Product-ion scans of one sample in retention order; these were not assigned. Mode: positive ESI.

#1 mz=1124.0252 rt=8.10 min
strong (>30%): 1124.027
medium (5-30%): 184.078 189.922 233.875 238.271 252.990 259.871 357.925 364.069 366.161 369.692 488.191 488.657 502.438 510.906 517.225 563.523 575.408 894.771 990.725 991.406 991.783

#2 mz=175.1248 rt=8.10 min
strong (>30%): 70.068
medium (5-30%): 60.057
weak (<5%): 71.051 116.076 130.103

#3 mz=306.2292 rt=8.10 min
strong (>30%): 70.067
medium (5-30%): 60.056 116.076 184.074
weak (<5%): 58.065 71.053 73.067 84.084 85.078 86.096 130.101 177.040 185.080 186.036 228.986 233.175 246.951

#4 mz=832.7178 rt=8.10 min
strong (>30%): 60.044 70.068 72.085 84.045 86.098 102.058 114.056 115.089 120.081 148.067 159.075 171.077 187.076 215.152 217.088 228.140 258.112 259.100 272.127 300.127 347.170 514.267

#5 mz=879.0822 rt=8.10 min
strong (>30%): 84.047 86.098 102.056 114.059 148.065 187.074 215.142 300.129 347.178 514.276
medium (5-30%): 70.067 87.058 101.073 120.077 130.063 159.081 171.083 200.111 259.095 277.141 301.175 413.228

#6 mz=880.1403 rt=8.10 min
strong (>30%): 86.096 114.056 187.074 300.129 413.220
medium (5-30%): 70.067 84.050 85.054 102.056 115.067 120.086 148.065 159.079 171.079 258.121 259.088 272.131 330.141 347.170 514.273 516.312 637.658

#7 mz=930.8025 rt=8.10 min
strong (>30%): 70.070 84.045 86.098 102.055 114.060 187.072 215.146 276.133 300.132 347.178 413.220 514.267 515.277 741.359 840.492 930.806
medium (5-30%): 44.051 101.072 148.070 188.081 258.112 363.431

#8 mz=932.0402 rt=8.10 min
strong (>30%): 70.072 84.043 86.099 102.059 114.057 120.086 130.052 148.063 184.076 187.080 300.129 301.131 413.214 514.270
medium (5-30%): 87.058 101.069 171.085 172.079 259.109 276.129 330.138 347.180

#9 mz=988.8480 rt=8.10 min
strong (>30%): 86.100 102.061 114.059 187.078 300.129 413.237 514.279 956.510
medium (5-30%): 84.046 120.085 148.072 216.153 272.140 332.164 347.173 385.217 401.212 515.268 679.855 698.412 759.368 771.717

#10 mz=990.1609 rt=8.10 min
strong (>30%): 86.099 114.059 148.063 187.082 300.129 301.126 413.217 514.260 957.523 987.844
medium (5-30%): 102.061 170.049 240.102 347.173 357.157 401.218 470.241 857.745 946.011 956.523 956.814 957.205

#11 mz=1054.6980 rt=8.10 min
strong (>30%): 70.067 84.045 86.096 148.070 187.078 227.114 300.129 385.228 413.222 414.223 514.267 515.274 667.224 957.510 987.870 989.090 990.031 990.279 1007.263 1022.031 1029.034 1054.704

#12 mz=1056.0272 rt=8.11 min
strong (>30%): 1056.033
medium (5-30%): 114.056 187.091 300.129 413.220 514.289 963.812 1032.084 1039.520 1046.796 1047.087 1047.192 1048.579 1051.580 1052.510 1053.372 1053.582 1053.764 1054.170
weak (<5%): 823.386 828.438 849.278

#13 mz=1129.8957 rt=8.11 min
strong (>30%): 1129.906
medium (5-30%): 514.260 847.424 913.165 1054.773 1054.896 1055.101 1055.709 1055.905 1056.047 1056.243 1061.136 1092.662 1111.178 1112.931 1122.261 1127.257
weak (<5%): 275.004 290.867 307.810 331.112 333.233

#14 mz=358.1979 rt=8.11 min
strong (>30%): 184.080
medium (5-30%): 86.096 127.045
weak (<5%): 98.990 109.030 116.077 125.005 175.128

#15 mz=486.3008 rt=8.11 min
strong (>30%): 486.299
medium (5-30%): 184.084 353.256
weak (<5%): 67.968 84.084 120.901 123.075 175.130 224.131 229.784 234.794 262.994 296.849 302.107 302.329 325.944 351.262 369.263 371.262 403.962 434.282 484.779

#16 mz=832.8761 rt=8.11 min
strong (>30%): 44.050 70.066 74.061 84.043 86.099 101.071 102.059 114.056 120.081 130.053 148.063 259.102 300.129 347.178 484.219 486.315 514.273 515.265 741.405 757.920
medium (5-30%): 233.136 241.089

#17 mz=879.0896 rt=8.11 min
strong (>30%): 86.098 187.078 300.134
medium (5-30%): 44.051 70.068 72.083 84.046 101.071 102.059 114.056 120.089 148.068 159.075 171.079 197.140 200.109 215.140 216.147 232.733 330.138 401.226 514.276

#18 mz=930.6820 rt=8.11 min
strong (>30%): 70.067 84.051 86.100 102.058 114.060 148.065 171.077 187.074 300.127 401.215 413.211 414.226 514.270 722.384
medium (5-30%): 101.072 159.082 215.146 227.110 276.129 301.133 330.154 347.178

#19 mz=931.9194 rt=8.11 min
strong (>30%): 70.064 86.099 114.060 148.065 171.085 187.078 188.081 200.107 300.127 347.170 401.224 413.220 514.267
medium (5-30%): 84.047 120.085 159.081 215.152 276.124 301.143 327.178 414.223 486.271

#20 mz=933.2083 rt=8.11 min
strong (>30%): 44.051 70.066 84.051 86.099 120.083 148.065 171.087 187.074 215.148 300.141 347.170 413.217 414.223 514.270 515.284 769.135 834.744 912.447 926.788
medium (5-30%): 245.108 258.114 273.145

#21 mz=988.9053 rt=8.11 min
strong (>30%): 187.076 300.132 413.222 956.518
medium (5-30%): 84.045 86.099 101.072 102.058 114.059 120.089 148.063 276.133 301.133 320.199 347.170 359.171 471.244 483.459 514.263 515.265 516.260 956.875

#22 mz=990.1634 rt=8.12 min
strong (>30%): 86.099 148.065 187.082 300.136 413.208 514.270 956.531 957.196 957.523 982.973
medium (5-30%): 102.059 104.058 218.150 244.105 320.781 357.155 385.225 386.244 450.262 583.287 776.938 844.436

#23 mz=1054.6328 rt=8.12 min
strong (>30%): 86.096 114.063 129.105 148.065 159.081 187.074 204.091 218.154 276.136 300.134 401.224 413.222 514.283 783.364 883.324 938.819 956.853 987.928 988.904 1022.027 1026.831 1028.556

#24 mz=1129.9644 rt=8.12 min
strong (>30%): 1129.977
medium (5-30%): 50.038 116.091 274.157 300.124 331.143 359.402 413.220 469.072 514.270 1051.466 1053.299 1053.445 1053.764 1053.974 1054.444 1054.636 1054.777 1054.910 1055.371 1087.155 1108.458

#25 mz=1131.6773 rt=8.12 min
strong (>30%): 1129.840
medium (5-30%): 272.131 274.164 276.131 300.136 313.139 321.982 338.735 351.098 514.273 529.963 629.105 672.448 1122.125 1122.897 1124.862 1127.970 1128.603 1128.843 1128.999 1129.627 1130.048

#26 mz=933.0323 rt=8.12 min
strong (>30%): 72.086 86.098 114.059 148.068 187.082 300.127 413.228 414.229 603.253 709.366 925.813
medium (5-30%): 170.046 171.081 181.102 183.088 184.082 241.089 248.969 272.138 308.097 328.978 330.156

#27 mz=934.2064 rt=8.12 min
strong (>30%): 70.065 72.081 84.045 86.096 102.058 120.088 136.077 187.151 218.156 227.072 229.092 300.141 319.214 343.165 357.150 413.217 450.244 470.250 473.193 514.283 542.790 709.355

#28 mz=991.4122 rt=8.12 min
strong (>30%): 72.083 86.100 102.061 120.086 146.112 171.081 187.078 244.105 259.122 300.129 319.219 357.152 413.217 470.241 496.267 514.257 631.487 806.911 809.452 914.117 918.447 921.201

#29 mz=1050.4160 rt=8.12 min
strong (>30%): 72.086 120.078 244.099 259.102 319.209 357.157 470.244 582.300 709.378 929.867 932.698 935.696 939.759 941.328 972.313 990.284 991.602 1005.868 1022.710 1023.070 1036.839 1050.419

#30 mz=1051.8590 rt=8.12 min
strong (>30%): 72.085 244.105 319.204 320.217 357.155 470.247 471.241 473.181 583.294 709.355 795.915 865.298 881.062 955.484 965.515 972.519 995.563 1012.328 1022.211 1036.527 1038.755 1047.956

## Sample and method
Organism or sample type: Homo sapiens
Mass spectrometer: ABI Sciex 6600 TripleTOF
Run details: genotype: YEATS6 knockdown; material: breast cancer cells; strain: MCF-7; sample source: MCF-7 cell
Data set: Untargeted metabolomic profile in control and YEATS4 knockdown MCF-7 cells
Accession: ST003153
